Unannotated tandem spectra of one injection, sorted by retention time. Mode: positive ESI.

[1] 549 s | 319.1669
mz | INTENSITY
----- | -----
105.952 | 6
116.062 | 10
121.046 | 8
133.971 | 5
156.981 | 8
169.909 | 10
172.932 | 9
192.979 | 10
198.943 | 8
203.127 | 8
217.058 | 6
223.869 | 7
231.873 | 9
251.894 | 8
253.152 | 8
254.990 | 8
272.047 | 9
276.906 | 6
276.948 | 17
297.071 | 9
303.931 | 10
305.218 | 6
316.914 | 8
317.167 | 10
319.166 | 100

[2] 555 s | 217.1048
mz | INTENSITY
----- | -----
74.931 | 6
92.950 | 8
116.953 | 6
133.925 | 9
134.979 | 8
135.927 | 9
139.939 | 5
140.000 | 5
151.968 | 5
151.987 | 6
153.934 | 9
154.970 | 7
169.929 | 6
170.980 | 6
174.960 | 3
175.901 | 6
176.976 | 17
186.083 | 14
192.936 | 4
192.975 | 7
193.006 | 4
212.876 | 6
217.105 | 100

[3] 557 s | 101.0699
mz | INTENSITY
----- | -----
84.996 | 14
88.024 | 10
89.007 | 20
94.942 | 6
97.989 | 10
98.007 | 13
98.018 | 11
101.070 | 100

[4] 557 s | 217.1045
mz | INTENSITY
----- | -----
92.903 | 7
116.986 | 13
132.969 | 14
133.925 | 30
133.976 | 15
134.963 | 10
135.932 | 9
135.953 | 13
151.941 | 15
156.100 | 9
174.084 | 14
174.980 | 8
176.967 | 10
193.992 | 9
195.005 | 8
206.828 | 11
217.104 | 100

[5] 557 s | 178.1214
mz | INTENSITY
----- | -----
79.957 | 12
91.050 | 5
98.976 | 6
119.048 | 19
135.929 | 10
138.129 | 5
140.996 | 8
153.936 | 14
154.985 | 8
160.958 | 4
167.202 | 9
172.948 | 11
178.120 | 100

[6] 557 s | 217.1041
mz | INTENSITY
----- | -----
80.947 | 5
101.060 | 6
120.036 | 7
133.928 | 14
134.995 | 4
139.875 | 4
146.994 | 5
151.932 | 10
151.967 | 5
153.932 | 7
158.020 | 7
161.093 | 5
163.006 | 10
170.014 | 8
174.957 | 13
175.950 | 5
176.954 | 6
177.015 | 5
178.003 | 6
189.003 | 5
192.969 | 9
193.004 | 8
193.851 | 8
194.006 | 8
194.973 | 7
195.027 | 5
210.987 | 5
217.103 | 100

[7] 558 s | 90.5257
mz | INTENSITY
----- | -----
78.000 | 9
79.001 | 16
82.994 | 7
87.004 | 100
88.002 | 30
89.006 | 12

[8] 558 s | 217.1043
mz | INTENSITY
----- | -----
86.094 | 7
115.965 | 11
133.928 | 17
135.923 | 3
137.059 | 7
140.003 | 9
151.942 | 7
151.981 | 11
153.935 | 10
154.935 | 7
156.890 | 7
158.079 | 7
159.016 | 10
164.078 | 9
175.028 | 9
176.948 | 13
176.999 | 7
184.950 | 7
187.009 | 10
192.997 | 7
194.966 | 8
194.996 | 4
195.115 | 9
210.982 | 7
212.997 | 4
217.105 | 100

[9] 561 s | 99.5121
mz | INTENSITY
----- | -----
78.002 | 36
79.004 | 44
87.004 | 100
88.001 | 46
89.003 | 43
96.005 | 25
97.010 | 96

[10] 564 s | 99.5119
mz | INTENSITY
----- | -----
77.998 | 35
78.054 | 6
87.003 | 68
88.005 | 100
90.949 | 13
97.009 | 32

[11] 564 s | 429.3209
mz | INTENSITY
----- | -----
80.092 | 6
146.969 | 5
154.938 | 5
163.869 | 8
175.077 | 5
203.123 | 5
214.839 | 4
239.186 | 4
243.949 | 5
248.912 | 6
256.088 | 5
256.189 | 4
285.708 | 7
290.915 | 5
294.953 | 4
304.115 | 6
315.002 | 4
332.236 | 4
333.163 | 4
339.027 | 5
371.161 | 9
388.978 | 5
397.691 | 5
399.258 | 6
409.665 | 5
427.286 | 5
427.314 | 7
429.317 | 100

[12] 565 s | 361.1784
mz | INTENSITY
----- | -----
80.948 | 9
104.994 | 8
148.978 | 12
154.940 | 9
162.908 | 8
163.069 | 8
168.862 | 8
170.914 | 9
174.959 | 8
176.899 | 10
200.034 | 14
204.067 | 11
208.855 | 9
218.051 | 10
225.044 | 10
230.885 | 7
232.938 | 7
234.896 | 10
244.004 | 10
246.058 | 7
272.113 | 15
296.911 | 9
311.843 | 11
320.688 | 11
337.098 | 9
339.805 | 7
359.167 | 8
361.179 | 100

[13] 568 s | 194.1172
mz | INTENSITY
----- | -----
127.051 | 7
133.084 | 14
135.043 | 29
156.891 | 5
163.036 | 6
165.967 | 5
170.938 | 5
174.947 | 5
179.980 | 6
188.959 | 3
190.985 | 7
192.016 | 5
194.119 | 100

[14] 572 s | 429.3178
mz | INTENSITY
----- | -----
85.031 | 4
118.917 | 5
138.979 | 8
155.016 | 5
180.955 | 7
184.074 | 5
188.897 | 6
192.891 | 4
192.944 | 7
231.941 | 5
239.001 | 5
240.945 | 15
248.869 | 5
269.872 | 5
273.151 | 6
300.830 | 7
310.867 | 7
312.162 | 6
317.870 | 4
341.199 | 4
361.174 | 5
366.812 | 4
367.150 | 8
383.209 | 8
385.700 | 6
385.897 | 4
424.831 | 5
429.317 | 100

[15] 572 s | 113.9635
mz | INTENSITY
----- | -----
90.950 | 14
98.981 | 4
99.007 | 16
102.014 | 12
108.009 | 16
110.019 | 8
111.015 | 5
112.012 | 8
112.073 | 7
113.964 | 100

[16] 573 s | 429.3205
mz | INTENSITY
----- | -----
85.025 | 24
205.020 | 11
239.052 | 17
267.255 | 11
281.003 | 12
288.085 | 10
305.013 | 10
306.985 | 14
314.991 | 11
321.287 | 10
324.326 | 11
343.188 | 14
347.056 | 13
367.090 | 14
367.883 | 13
368.875 | 13
369.289 | 16
370.310 | 20
391.093 | 21
391.246 | 10
395.163 | 11
398.756 | 10
399.255 | 15
401.166 | 20
407.767 | 16
411.267 | 15
427.244 | 14
429.319 | 100

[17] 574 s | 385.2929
mz | INTENSITY
----- | -----
115.036 | 15
117.998 | 11
118.082 | 11
124.999 | 12
135.102 | 12
146.857 | 8
161.006 | 14
175.153 | 20
192.920 | 11
203.177 | 9
209.176 | 10
212.919 | 23
212.940 | 12
219.961 | 11
225.164 | 11
233.048 | 9
248.121 | 12
254.162 | 16
302.816 | 10
336.746 | 10
339.913 | 17
340.212 | 13
343.006 | 11
360.717 | 12
362.966 | 10
365.226 | 14
383.305 | 10
385.293 | 100

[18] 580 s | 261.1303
mz | INTENSITY
----- | -----
125.031 | 10
162.083 | 7
170.995 | 8
174.893 | 6
177.995 | 10
187.005 | 9
187.025 | 9
189.075 | 16
197.123 | 11
202.127 | 6
202.846 | 7
203.087 | 9
212.020 | 8
218.990 | 9
220.163 | 10
220.867 | 6
247.971 | 10
255.904 | 5
261.129 | 100

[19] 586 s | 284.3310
mz | INTENSITY
----- | -----
100.112 | 9
115.958 | 9
143.066 | 4
150.894 | 5
153.051 | 6
174.897 | 10
193.198 | 5
202.892 | 6
204.815 | 5
214.852 | 7
218.869 | 6
220.874 | 9
224.205 | 5
226.927 | 5
231.902 | 8
233.898 | 8
236.879 | 4
241.278 | 7
243.889 | 8
250.989 | 9
259.890 | 5
261.076 | 3
261.899 | 9
267.143 | 4
279.916 | 7
281.007 | 7
284.333 | 100

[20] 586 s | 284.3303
mz | INTENSITY
----- | -----
82.940 | 7
119.017 | 16
124.950 | 9
199.949 | 5
199.975 | 8
200.865 | 10
206.867 | 8
210.888 | 22
215.891 | 7
220.997 | 10
234.888 | 8
241.883 | 8
242.028 | 10
245.881 | 10
258.006 | 6
259.892 | 6
260.898 | 8
261.896 | 18
267.200 | 7
271.014 | 11
276.137 | 20
279.909 | 8
284.332 | 100

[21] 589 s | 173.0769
mz | INTENSITY
----- | -----
100.107 | 12
106.025 | 7
109.100 | 9
111.966 | 13
113.059 | 9
114.969 | 7
128.140 | 5
130.967 | 18
131.929 | 13
132.981 | 10
148.941 | 9
149.942 | 12
168.983 | 6
173.078 | 100

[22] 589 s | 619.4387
mz | INTENSITY
----- | -----
95.047 | 4
184.076 | 8
185.959 | 5
193.027 | 6
210.966 | 5
263.103 | 5
281.909 | 4
291.935 | 4
315.106 | 4
321.231 | 4
322.215 | 5
342.774 | 4
364.440 | 6
394.717 | 4
405.707 | 5
416.863 | 5
438.825 | 4
439.338 | 6
445.661 | 4
447.312 | 4
468.790 | 4
556.724 | 4
558.953 | 4
567.839 | 5
571.135 | 4
573.513 | 4
577.327 | 4
619.440 | 100

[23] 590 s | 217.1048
mz | INTENSITY
----- | -----
83.083 | 5
125.042 | 5
132.961 | 7
133.928 | 6
135.921 | 6
151.939 | 7
155.980 | 7
170.984 | 14
174.898 | 4
174.957 | 20
176.954 | 5
195.984 | 3
200.963 | 6
217.105 | 100

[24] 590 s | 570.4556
mz | INTENSITY
----- | -----
84.057 | 11
89.059 | 42
133.085 | 56
135.969 | 15
136.065 | 12
158.966 | 10
177.112 | 15
241.843 | 10
254.797 | 11
295.027 | 13
296.058 | 12
302.824 | 13
311.313 | 12
311.869 | 12
329.013 | 17
371.224 | 72
412.498 | 14
424.907 | 14
425.188 | 14
425.926 | 11
427.127 | 11
458.921 | 10
479.348 | 13
490.088 | 15
505.302 | 12
526.804 | 12
533.174 | 13
570.459 | 100

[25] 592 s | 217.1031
mz | INTENSITY
----- | -----
81.067 | 7
82.978 | 6
115.962 | 6
116.975 | 11
136.925 | 5
140.889 | 6
151.940 | 10
174.961 | 12
175.896 | 6
188.120 | 6
194.985 | 12
197.120 | 12
204.934 | 8
217.103 | 100

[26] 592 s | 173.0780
mz | INTENSITY
----- | -----
108.908 | 9
130.057 | 6
131.937 | 6
132.095 | 5
136.011 | 13
151.921 | 8
151.937 | 17
152.975 | 5
155.967 | 7
161.024 | 7
173.078 | 100

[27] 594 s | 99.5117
mz | INTENSITY
----- | -----
74.940 | 38
79.006 | 15
81.046 | 24
87.005 | 76
88.004 | 82
96.010 | 60
97.006 | 100

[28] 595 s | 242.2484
mz | INTENSITY
----- | -----
118.940 | 11
150.969 | 8
159.944 | 36
162.903 | 8
164.992 | 6
174.992 | 6
177.120 | 9
185.047 | 9
185.115 | 8
186.896 | 6
198.054 | 9
200.900 | 8
200.993 | 6
201.873 | 16
201.981 | 8
218.126 | 9
218.984 | 8
220.870 | 7
220.902 | 10
222.135 | 7
225.910 | 6
226.181 | 8
242.248 | 100

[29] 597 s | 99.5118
mz | INTENSITY
----- | -----
78.996 | 8
87.004 | 100
88.005 | 46
90.949 | 23

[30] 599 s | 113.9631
mz | INTENSITY
----- | -----
85.994 | 23
90.002 | 86
90.947 | 17
98.008 | 38
99.006 | 43
100.006 | 30
101.011 | 25
107.011 | 22
108.010 | 61
111.020 | 39
113.963 | 100

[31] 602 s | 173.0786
mz | INTENSITY
----- | -----
112.088 | 6
113.964 | 6
117.069 | 6
125.964 | 8
127.121 | 6
130.064 | 5
130.961 | 4
131.932 | 3
131.952 | 7
132.003 | 8
132.958 | 8
133.070 | 4
133.928 | 13
135.927 | 6
149.032 | 8
149.940 | 7
149.968 | 5
173.079 | 100

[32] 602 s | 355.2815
mz | INTENSITY
----- | -----
80.947 | 6
95.084 | 8
118.074 | 10
128.985 | 8
139.988 | 8
205.106 | 8
212.918 | 7
220.927 | 8
237.978 | 10
257.909 | 6
259.062 | 6
259.830 | 12
278.183 | 11
278.864 | 14
282.177 | 9
284.066 | 8
308.801 | 7
312.051 | 12
324.922 | 14
325.862 | 6
331.297 | 6
331.793 | 10
332.298 | 6
339.243 | 9
351.829 | 10
353.155 | 7
353.213 | 11
355.284 | 100

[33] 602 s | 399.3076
mz | INTENSITY
----- | -----
147.075 | 8
168.079 | 11
184.078 | 27
185.114 | 9
201.037 | 7
224.926 | 7
225.113 | 11
228.902 | 9
264.968 | 8
284.822 | 9
292.863 | 8
302.145 | 8
319.190 | 12
321.317 | 7
327.995 | 8
331.211 | 7
333.823 | 7
335.853 | 8
354.917 | 8
362.266 | 9
371.241 | 9
372.252 | 8
374.976 | 9
375.812 | 11
379.309 | 9
390.234 | 10
397.753 | 7
399.307 | 100

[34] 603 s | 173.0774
mz | INTENSITY
----- | -----
74.930 | 9
97.945 | 12
104.990 | 11
117.959 | 7
119.952 | 13
125.961 | 10
130.061 | 10
130.930 | 11
130.962 | 12
132.929 | 18
133.118 | 5
146.062 | 12
150.940 | 13
152.970 | 8
154.963 | 10
173.078 | 100

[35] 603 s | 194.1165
mz | INTENSITY
----- | -----
124.959 | 8
129.068 | 4
131.010 | 10
135.044 | 18
136.962 | 5
137.030 | 5
157.979 | 6
169.992 | 11
175.899 | 8
179.989 | 7
180.998 | 10
194.115 | 100

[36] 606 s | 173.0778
mz | INTENSITY
----- | -----
111.971 | 13
128.098 | 10
131.930 | 6
133.930 | 17
149.960 | 13
150.969 | 16
153.957 | 10
154.929 | 9
165.027 | 12
167.950 | 18
173.077 | 100

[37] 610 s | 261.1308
mz | INTENSITY
----- | -----
80.950 | 8
135.002 | 8
180.928 | 7
190.128 | 6
219.086 | 13
220.916 | 5
233.004 | 7
237.952 | 9
238.875 | 6
261.129 | 100

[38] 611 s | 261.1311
mz | INTENSITY
----- | -----
101.056 | 16
142.076 | 7
143.992 | 8
153.063 | 5
156.888 | 11
180.946 | 9
192.892 | 7
194.988 | 8
203.098 | 5
233.005 | 7
261.132 | 100

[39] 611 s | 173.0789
mz | INTENSITY
----- | -----
90.904 | 11
98.058 | 11
102.949 | 8
113.934 | 7
117.952 | 6
133.928 | 36
145.073 | 8
148.933 | 7
149.947 | 9
150.944 | 5
156.082 | 12
163.972 | 12
169.955 | 11
173.079 | 100

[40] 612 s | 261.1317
mz | INTENSITY
----- | -----
123.115 | 8
177.157 | 6
189.886 | 8
202.897 | 10
207.885 | 9
213.973 | 7
215.005 | 4
233.957 | 11
242.913 | 5
255.015 | 9
261.131 | 100

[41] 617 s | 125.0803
mz | INTENSITY
----- | -----
81.052 | 45
84.043 | 28
102.954 | 33
102.969 | 59
115.965 | 33
116.971 | 100

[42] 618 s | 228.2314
mz | INTENSITY
----- | -----
77.008 | 7
83.085 | 9
98.975 | 4
109.099 | 6
115.963 | 9
117.961 | 5
134.994 | 5
145.957 | 8
147.082 | 8
158.008 | 5
166.978 | 3
171.018 | 7
184.132 | 5
189.110 | 3
204.988 | 8
205.031 | 8
210.979 | 5
211.167 | 10
212.091 | 8
228.232 | 100

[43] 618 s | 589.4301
mz | INTENSITY
----- | -----
159.077 | 7
189.014 | 7
199.949 | 7
209.121 | 13
217.132 | 10
242.842 | 6
304.096 | 11
326.786 | 9
341.184 | 8
346.965 | 7
353.279 | 7
361.201 | 8
362.762 | 10
369.853 | 8
373.230 | 9
389.975 | 8
423.719 | 7
424.746 | 7
435.044 | 7
449.354 | 7
453.015 | 7
478.307 | 8
478.331 | 6
481.003 | 7
504.743 | 8
587.356 | 6
587.542 | 10
589.433 | 100

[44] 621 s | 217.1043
mz | INTENSITY
----- | -----
80.946 | 5
126.970 | 5
133.932 | 17
135.925 | 11
136.085 | 5
148.934 | 4
149.004 | 3
151.939 | 9
159.058 | 5
160.039 | 5
174.953 | 4
175.960 | 4
176.951 | 4
176.979 | 4
178.985 | 5
180.151 | 6
192.969 | 4
194.979 | 5
199.060 | 4
211.991 | 2
217.104 | 100

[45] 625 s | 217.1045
mz | INTENSITY
----- | -----
80.945 | 5
92.064 | 11
118.963 | 4
121.031 | 4
133.929 | 4
135.929 | 10
141.001 | 6
151.945 | 10
157.873 | 6
159.006 | 6
168.945 | 6
174.950 | 4
181.125 | 7
185.074 | 11
188.977 | 6
192.966 | 4
194.893 | 6
194.990 | 6
201.110 | 4
202.934 | 5
212.993 | 3
217.102 | 100

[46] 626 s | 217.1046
mz | INTENSITY
----- | -----
83.020 | 4
133.909 | 5
133.927 | 10
134.070 | 4
135.928 | 13
138.923 | 4
140.979 | 5
151.944 | 11
151.980 | 5
153.937 | 2
163.938 | 4
171.944 | 4
174.961 | 6
175.953 | 5
175.980 | 5
176.949 | 9
176.973 | 6
177.019 | 6
215.126 | 5
217.103 | 100

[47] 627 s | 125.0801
mz | INTENSITY
----- | -----
83.060 | 100
109.073 | 62
115.965 | 62
122.027 | 72

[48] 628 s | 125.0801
mz | INTENSITY
----- | -----
78.032 | 17
107.031 | 35
115.962 | 100

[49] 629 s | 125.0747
mz | INTENSITY
----- | -----
80.051 | 13
84.956 | 10
109.068 | 11
115.966 | 20
116.971 | 14
125.071 | 100

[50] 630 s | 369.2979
mz | INTENSITY
----- | -----
101.050 | 7
134.059 | 5
172.909 | 3
177.118 | 4
206.858 | 8
216.877 | 5
223.870 | 3
247.142 | 6
269.249 | 6
276.881 | 4
286.852 | 9
301.019 | 6
302.048 | 5
302.870 | 5
304.083 | 9
311.047 | 6
312.798 | 5
318.280 | 4
324.764 | 6
327.934 | 5
330.912 | 5
331.308 | 8
343.818 | 5
367.285 | 5
367.370 | 5
367.676 | 3
369.298 | 100

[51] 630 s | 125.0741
mz | INTENSITY
----- | -----
101.016 | 42
115.962 | 54
116.969 | 23
125.071 | 100

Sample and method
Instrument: maXis
Run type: pooled QC
Project: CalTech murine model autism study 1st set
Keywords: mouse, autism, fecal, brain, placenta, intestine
